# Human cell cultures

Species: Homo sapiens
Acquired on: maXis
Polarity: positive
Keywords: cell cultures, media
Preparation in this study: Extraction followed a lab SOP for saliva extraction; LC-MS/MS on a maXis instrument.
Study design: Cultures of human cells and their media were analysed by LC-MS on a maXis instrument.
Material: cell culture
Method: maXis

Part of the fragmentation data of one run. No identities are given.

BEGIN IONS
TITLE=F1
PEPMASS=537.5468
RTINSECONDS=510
281.2826 9
282.2792 100
283.2824 14
299.3018 16
300.3117 6
499.2859 5
537.5429 49
END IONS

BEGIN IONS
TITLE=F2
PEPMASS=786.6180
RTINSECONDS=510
184.0756 100
185.0811 5
783.5696 5
END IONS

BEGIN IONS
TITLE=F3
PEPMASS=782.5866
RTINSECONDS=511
101.0692 5
123.1183 9
124.9912 6
146.9584 5
184.0697 100
185.0664 5
188.0107 6
560.4977 5
577.4938 9
578.5129 7
599.4999 8
607.9877 6
616.1878 5
723.4786 10
END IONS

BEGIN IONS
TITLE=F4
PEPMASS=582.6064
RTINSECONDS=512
109.0959 7
147.0835 5
169.1257 5
281.2997 14
282.2809 100
283.2805 17
284.2795 5
299.3081 52
311.2999 7
397.2155 6
536.3155 5
537.5341 95
538.5393 39
539.5502 10
END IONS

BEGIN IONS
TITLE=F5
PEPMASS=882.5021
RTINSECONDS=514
186.8849 10
196.1159 10
215.1214 11
229.1409 11
305.9775 100
306.9854 22
343.0764 11
427.2514 10
552.2631 12
560.5120 10
650.3869 10
697.4735 9
783.5798 12
878.4657 9
END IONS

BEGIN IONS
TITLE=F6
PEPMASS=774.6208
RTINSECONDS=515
184.0757 100
185.0757 10
223.0542 7
284.0472 6
295.1500 6
356.0409 6
369.3476 6
438.2066 6
455.9909 8
559.5289 7
607.3302 6
694.0170 8
771.6493 12
772.5943 8
END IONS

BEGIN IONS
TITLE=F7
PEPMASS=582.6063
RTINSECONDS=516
209.0672 7
257.1555 7
267.2012 7
281.2896 11
282.2801 100
283.2789 6
283.3016 10
299.3075 26
300.3072 13
385.3272 6
445.4037 5
537.5337 64
538.5358 41
539.5521 12
END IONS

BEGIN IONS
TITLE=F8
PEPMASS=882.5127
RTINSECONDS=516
187.0012 15
279.2783 20
305.9798 100
306.9928 35
369.3546 17
446.2375 18
502.4910 21
559.5088 21
560.5074 15
613.5107 19
703.5502 14
711.5677 15
864.4872 14
880.4830 14
END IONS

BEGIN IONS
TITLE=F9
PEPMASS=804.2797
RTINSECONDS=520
184.0726 100
184.1090 5
185.0796 7
371.0923 5
801.6243 4
802.1431 4
802.6041 5
END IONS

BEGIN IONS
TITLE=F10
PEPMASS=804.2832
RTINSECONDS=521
81.0491 5
101.0698 5
125.1331 6
141.1057 5
144.0811 6
164.0045 6
183.8888 5
184.0760 100
286.0191 5
441.2250 6
470.3685 5
614.3433 6
741.4961 5
749.4603 5
END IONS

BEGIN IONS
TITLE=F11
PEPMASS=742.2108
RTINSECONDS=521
183.1135 25
184.0756 96
185.0691 28
215.0538 29
241.0932 29
267.0002 30
299.0615 100
355.0555 24
360.0300 28
429.0808 30
445.1239 36
447.3939 24
470.3354 25
503.1072 26
END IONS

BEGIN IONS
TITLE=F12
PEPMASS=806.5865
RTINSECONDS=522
184.0742 100
185.0795 7
END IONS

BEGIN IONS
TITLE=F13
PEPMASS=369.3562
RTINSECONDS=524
81.0763 64
95.0843 56
105.0706 74
109.0981 55
123.1244 55
135.1226 61
161.1335 81
162.1363 86
175.1490 52
176.1537 83
257.2207 55
317.2101 55
367.1793 57
367.3365 100
END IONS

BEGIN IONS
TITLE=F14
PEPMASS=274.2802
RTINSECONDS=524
106.0862 37
213.1139 42
256.2716 100
272.2705 49
END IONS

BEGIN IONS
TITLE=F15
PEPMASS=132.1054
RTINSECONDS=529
86.0979 36
87.0993 7
115.9665 6
132.1035 100
END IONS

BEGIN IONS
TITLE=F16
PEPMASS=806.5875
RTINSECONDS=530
146.9822 5
184.0736 100
184.1229 4
185.0780 5
208.1066 5
283.2650 6
363.0218 4
509.4060 4
749.4922 4
804.6888 4
804.8016 4
END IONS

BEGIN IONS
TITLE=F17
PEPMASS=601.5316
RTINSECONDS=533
178.9990 14
194.9956 14
213.0045 19
268.0877 18
303.1209 13
313.1718 15
329.1747 16
335.8752 13
387.2332 11
435.1815 11
467.1958 12
475.2965 16
549.1306 11
601.5260 100
END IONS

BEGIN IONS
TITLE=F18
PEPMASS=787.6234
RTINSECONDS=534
86.0995 5
120.9669 5
125.0045 10
162.9065 7
163.9133 5
179.1446 5
184.0208 5
184.0730 100
327.3024 6
369.3479 5
767.6545 5
783.5864 6
784.1933 7
784.5750 5
END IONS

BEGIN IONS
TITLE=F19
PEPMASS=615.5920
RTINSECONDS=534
101.0706 99
233.1203 71
283.2575 92
309.1626 100
335.1972 53
357.0308 76
359.1363 29
466.3226 41
501.4637 61
538.4363 58
573.3380 65
613.4212 46
613.5329 45
END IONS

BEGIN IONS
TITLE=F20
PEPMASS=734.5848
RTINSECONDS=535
101.0719 6
121.1065 6
169.0695 6
175.1541 7
184.0737 100
185.0748 6
227.1243 5
257.1164 5
369.3571 11
655.6054 5
665.1970 4
665.6041 4
731.5957 5
END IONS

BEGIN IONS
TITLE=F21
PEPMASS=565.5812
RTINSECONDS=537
237.0540 15
281.1267 14
282.2749 100
283.2705 13
299.3055 15
300.3142 19
310.3086 81
312.2742 16
312.3004 18
415.1966 15
548.4852 20
563.3537 17
563.3882 31
563.4515 25
END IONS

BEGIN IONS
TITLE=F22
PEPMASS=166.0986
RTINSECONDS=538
124.0835 14
163.9846 4
166.0955 100
END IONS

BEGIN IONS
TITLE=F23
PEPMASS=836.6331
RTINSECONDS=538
184.0726 100
185.0795 11
383.3223 6
522.3553 7
528.3282 8
550.2902 6
573.5187 5
617.4348 5
629.5485 5
650.4757 5
695.5807 7
793.5009 4
833.5897 8
834.6053 30
END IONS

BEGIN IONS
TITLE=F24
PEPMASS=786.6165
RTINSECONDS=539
176.1464 12
184.0729 100
189.0945 7
201.1679 9
255.0633 8
359.0645 7
367.3351 9
403.1206 6
578.5405 8
667.5461 9
769.6965 7
782.5717 10
783.5696 29
784.5596 7
END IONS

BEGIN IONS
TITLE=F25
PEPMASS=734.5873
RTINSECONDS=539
124.9980 7
184.0729 100
185.0719 15
185.0968 11
270.1066 6
312.1386 7
365.2117 6
425.3102 6
490.5113 7
688.4124 5
695.4162 6
731.4756 6
732.5464 12
732.5948 14
END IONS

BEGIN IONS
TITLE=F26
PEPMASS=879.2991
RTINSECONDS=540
175.0355 33
175.0835 34
228.9143 25
242.9200 26
289.9858 23
303.9868 23
305.9803 100
356.0770 30
371.0962 48
389.1175 28
594.6287 45
677.6053 28
737.5794 30
875.6246 27
END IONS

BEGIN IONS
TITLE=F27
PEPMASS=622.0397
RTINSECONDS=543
212.9106 18
228.9246 20
230.9665 23
247.9320 20
248.9134 38
269.9369 27
331.9596 26
351.9502 25
393.9687 38
413.9671 19
455.9861 19
519.9992 21
539.9969 100
604.0337 19
END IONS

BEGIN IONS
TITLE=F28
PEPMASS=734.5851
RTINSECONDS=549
148.1185 7
184.0742 100
185.0948 7
339.1942 7
343.0143 6
359.2503 9
369.3399 17
397.0044 8
398.1488 9
502.4726 6
519.2693 7
565.0778 8
732.2327 6
734.5753 56
END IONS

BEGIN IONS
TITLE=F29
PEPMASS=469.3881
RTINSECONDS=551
124.0824 80
232.0187 59
246.1244 65
255.0830 82
275.0714 53
287.1887 100
305.1838 75
353.2845 19
393.2056 59
399.2768 65
451.3614 63
451.4604 62
END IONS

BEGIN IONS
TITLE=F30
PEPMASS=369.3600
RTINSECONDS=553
119.0867 55
135.1236 100
147.1144 55
175.1504 95
179.1774 56
193.1994 49
195.0507 50
211.1927 41
257.2240 42
259.2469 63
265.0633 48
272.1361 44
355.0744 69
367.3849 40
END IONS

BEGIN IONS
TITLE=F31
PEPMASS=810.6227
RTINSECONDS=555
184.0733 100
243.2130 5
633.6584 4
671.5389 4
797.7006 4
807.5569 7
808.5931 12
END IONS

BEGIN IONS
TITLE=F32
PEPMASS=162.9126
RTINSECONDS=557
147.0865 100
END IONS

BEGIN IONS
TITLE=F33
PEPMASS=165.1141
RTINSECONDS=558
121.0780 35
126.0340 25
150.9563 56
165.1114 100
END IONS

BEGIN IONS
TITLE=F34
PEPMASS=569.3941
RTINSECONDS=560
81.0736 48
124.0847 37
157.0305 38
214.9989 48
264.2196 39
283.3085 34
284.2954 35
308.2922 45
325.1575 55
327.1488 35
566.5408 46
567.3005 100
567.3574 52
567.4438 46
END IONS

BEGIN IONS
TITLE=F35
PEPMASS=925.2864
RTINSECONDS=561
223.0654 25
281.0506 40
285.0070 53
299.0622 63
355.0689 93
356.0704 38
359.0285 54
371.0978 97
372.1040 30
429.0858 32
430.0840 23
445.1160 35
921.9990 100
923.0102 34
END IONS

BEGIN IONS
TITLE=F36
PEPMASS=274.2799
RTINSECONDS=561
168.0945 75
191.0023 68
213.0927 55
217.0742 72
231.1361 62
254.2422 62
255.1022 60
255.2373 100
END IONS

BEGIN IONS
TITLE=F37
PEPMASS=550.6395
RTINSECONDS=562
140.1114 100
227.1283 77
268.2607 82
280.1241 51
282.2742 62
298.3258 70
299.3369 80
306.1377 55
367.3343 65
462.3689 54
518.4960 60
530.3149 65
532.4183 74
548.4940 63
END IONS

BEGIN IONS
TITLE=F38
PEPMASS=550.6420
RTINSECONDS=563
181.1871 42
254.9323 42
261.1125 49
296.3273 39
298.3477 100
299.3472 44
310.3315 32
364.2822 35
389.1839 29
502.3604 29
512.3970 26
518.3667 41
536.9662 51
548.4099 36
END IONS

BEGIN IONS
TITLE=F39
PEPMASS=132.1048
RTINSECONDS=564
86.0987 54
132.1015 100
END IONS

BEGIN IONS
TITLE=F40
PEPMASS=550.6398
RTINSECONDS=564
282.2812 50
296.3268 55
298.3519 100
299.3473 34
308.1365 30
309.3345 38
337.9648 35
450.3297 36
465.2461 30
487.4198 46
511.4006 43
512.2596 32
531.3637 30
548.1819 33
END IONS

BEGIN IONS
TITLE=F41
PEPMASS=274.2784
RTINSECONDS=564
135.0836 100
213.1123 69
214.1202 47
221.1232 89
230.2465 72
END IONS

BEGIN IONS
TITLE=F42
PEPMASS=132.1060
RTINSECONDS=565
86.0986 28
86.1248 5
101.0530 2
108.5169 15
132.1021 100
END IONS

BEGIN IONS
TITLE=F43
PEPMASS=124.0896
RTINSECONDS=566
102.1001 1
124.0883 100
END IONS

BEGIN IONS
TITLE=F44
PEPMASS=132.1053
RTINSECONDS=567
85.9065 11
86.0980 74
88.0794 11
115.9645 5
118.9651 9
132.1017 100
END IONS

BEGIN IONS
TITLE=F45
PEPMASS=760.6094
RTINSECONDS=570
97.0732 4
100.8994 5
101.0707 14
166.0642 5
184.0715 100
184.9232 5
185.0753 16
233.1502 4
266.0185 6
363.2473 5
441.2057 6
685.4564 4
700.6181 4
757.6078 5
END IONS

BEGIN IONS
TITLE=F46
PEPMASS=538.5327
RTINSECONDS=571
252.2602 10
263.8638 10
264.2676 87
265.2767 11
281.2854 13
282.2753 100
283.2805 37
301.1005 9
502.5026 8
518.9478 9
520.5123 69
521.5135 25
536.4048 11
538.5380 16
END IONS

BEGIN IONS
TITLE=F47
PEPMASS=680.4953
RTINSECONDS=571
327.0776 43
376.9624 14
383.1526 27
384.1411 16
439.1994 36
495.2624 55
551.3235 48
552.3292 12
607.3990 29
609.3920 12
609.4373 10
663.4525 100
664.4557 28
665.4524 15
END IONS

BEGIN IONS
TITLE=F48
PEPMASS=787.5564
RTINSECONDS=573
123.0949 11
124.0885 100
125.0845 20
184.0744 26
262.1921 8
551.3416 8
552.3322 14
600.4873 11
608.4002 11
663.4492 17
664.4408 10
664.4933 9
764.5044 9
784.5450 12
END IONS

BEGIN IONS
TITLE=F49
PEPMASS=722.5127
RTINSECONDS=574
327.0797 9
383.1397 20
384.1332 9
439.2012 43
495.2610 44
496.2688 15
551.3231 35
552.3306 10
607.3866 37
608.3887 9
663.4518 100
664.4559 52
665.4666 10
685.4322 70
END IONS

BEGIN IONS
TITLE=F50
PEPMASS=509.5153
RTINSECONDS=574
226.1852 21
226.2085 11
253.2722 11
254.2083 11
254.2474 98
271.2789 28
282.2768 100
283.2791 60
299.2997 19
300.3068 13
310.3031 25
312.3091 15
469.3577 12
493.1379 11
END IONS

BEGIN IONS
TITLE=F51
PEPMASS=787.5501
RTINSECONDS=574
122.0731 6
124.0880 100
125.0858 19
184.0865 11
264.2789 6
439.2038 11
495.2527 5
496.2547 4
551.3317 7
607.3940 10
608.3817 4
663.4085 4
663.4683 10
664.4661 8
END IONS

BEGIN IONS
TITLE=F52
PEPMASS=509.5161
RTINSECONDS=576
97.0992 26
226.2166 30
251.0853 23
254.2474 56
271.2729 21
281.2919 74
282.2777 76
283.2769 20
296.8994 21
310.3044 32
312.3156 21
327.3297 24
395.1993 22
509.5127 100
END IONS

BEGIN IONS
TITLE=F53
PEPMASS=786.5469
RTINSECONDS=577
83.0591 6
123.0892 7
124.0860 100
125.0814 46
146.9832 8
383.1284 7
383.1519 7
495.1960 6
551.3348 6
578.5164 8
607.3734 6
663.4479 14
664.4423 18
783.5685 9
END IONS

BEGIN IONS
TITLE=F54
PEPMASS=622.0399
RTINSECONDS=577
225.9338 39
227.9204 38
244.9243 38
270.9197 40
311.9642 42
329.9615 44
331.9504 70
351.9578 39
393.9601 40
413.9649 52
475.9816 39
477.9960 77
539.9916 98
604.5939 100
END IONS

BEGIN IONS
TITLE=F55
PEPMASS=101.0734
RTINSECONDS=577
100.1090 18
101.0717 100
END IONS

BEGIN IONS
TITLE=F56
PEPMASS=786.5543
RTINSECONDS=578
123.0919 11
124.0881 100
125.0848 30
184.0729 5
663.4534 10
664.4587 9
END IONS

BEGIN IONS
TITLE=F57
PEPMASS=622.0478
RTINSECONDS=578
109.0157 71
212.9112 63
229.9222 54
229.9542 73
247.9297 78
248.9682 71
264.2705 95
279.1513 49
350.9474 46
351.9527 67
457.0008 54
476.3047 63
602.5830 100
620.4524 53
END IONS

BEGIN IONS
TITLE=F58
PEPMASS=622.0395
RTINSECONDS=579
165.9489 8
228.9077 7
244.9451 10
245.9323 8
262.2531 15
264.2908 9
267.9478 8
311.9579 8
331.9486 7
370.9493 9
478.0129 7
540.0443 12
559.0159 9
622.0329 100
END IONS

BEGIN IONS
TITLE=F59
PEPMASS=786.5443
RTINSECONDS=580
124.0878 100
125.0801 52
184.0766 31
185.0741 18
337.2103 11
343.9929 15
447.3992 15
578.5270 16
610.1882 16
724.4858 11
728.5755 10
770.6550 17
782.5667 39
783.5950 9
END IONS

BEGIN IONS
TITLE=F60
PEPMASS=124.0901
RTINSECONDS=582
84.0583 4
124.0899 100
END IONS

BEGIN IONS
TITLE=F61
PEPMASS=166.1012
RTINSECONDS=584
96.0854 39
120.0811 38
123.0933 22
124.0891 33
125.0818 46
148.0806 14
148.0976 21
166.0993 100
END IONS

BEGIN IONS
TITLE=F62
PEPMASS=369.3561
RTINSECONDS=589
97.1063 23
111.1169 24
147.1236 11
177.1571 5
182.9037 9
191.1789 16
259.2498 22
273.2701 17
329.1667 23
352.0159 20
367.3148 25
369.3537 100
END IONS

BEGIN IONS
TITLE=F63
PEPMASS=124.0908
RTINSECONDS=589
83.9373 2
124.0878 100
END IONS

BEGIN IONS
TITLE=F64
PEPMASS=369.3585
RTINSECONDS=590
147.1196 31
148.1202 20
177.1018 28
183.0594 29
190.8466 18
197.0890 18
244.9887 19
257.2082 19
271.2464 21
277.2878 21
309.1637 26
353.2773 18
367.1778 26
369.3549 100
END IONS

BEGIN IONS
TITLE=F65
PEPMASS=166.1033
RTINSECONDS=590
91.0596 23
97.9018 5
107.0494 23
124.0844 18
125.0737 19
149.0901 17
166.1046 100
END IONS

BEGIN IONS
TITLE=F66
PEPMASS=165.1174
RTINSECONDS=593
108.0527 18
120.0809 14
124.0874 40
148.0878 6
165.1146 100
END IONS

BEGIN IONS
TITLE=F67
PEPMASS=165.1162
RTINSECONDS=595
124.0874 80
125.0327 56
148.0772 100
END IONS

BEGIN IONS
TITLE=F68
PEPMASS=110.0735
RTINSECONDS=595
86.0043 5
92.0508 31
97.0077 24
108.0609 14
110.0722 100
END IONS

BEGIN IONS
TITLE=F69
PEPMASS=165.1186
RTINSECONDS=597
108.0624 20
123.0965 31
124.0492 13
124.0892 56
125.0417 27
125.0853 58
148.0966 100
149.0869 30
END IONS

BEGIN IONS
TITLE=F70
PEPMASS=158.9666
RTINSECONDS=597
90.9775 100
99.0952 11
102.9766 5
117.9611 10
158.9646 8
END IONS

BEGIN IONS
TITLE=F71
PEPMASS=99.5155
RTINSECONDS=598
83.9983 91
87.0106 90
97.0128 100
98.0039 78
END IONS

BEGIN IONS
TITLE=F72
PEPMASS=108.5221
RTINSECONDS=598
80.9448 38
82.9998 54
98.0130 100
99.9830 26
101.0090 8
106.0140 40
END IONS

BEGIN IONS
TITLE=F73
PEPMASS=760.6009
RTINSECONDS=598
184.0741 100
185.0775 11
END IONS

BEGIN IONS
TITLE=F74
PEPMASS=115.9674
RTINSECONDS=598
98.9659 9
115.9636 100
END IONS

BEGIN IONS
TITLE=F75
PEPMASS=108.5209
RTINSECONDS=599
77.0024 64
82.9954 45
87.0041 38
89.9398 21
90.1279 14
91.9586 53
97.0118 100
100.1347 15
END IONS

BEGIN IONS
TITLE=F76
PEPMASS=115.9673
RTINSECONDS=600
92.9514 28
115.9643 100
END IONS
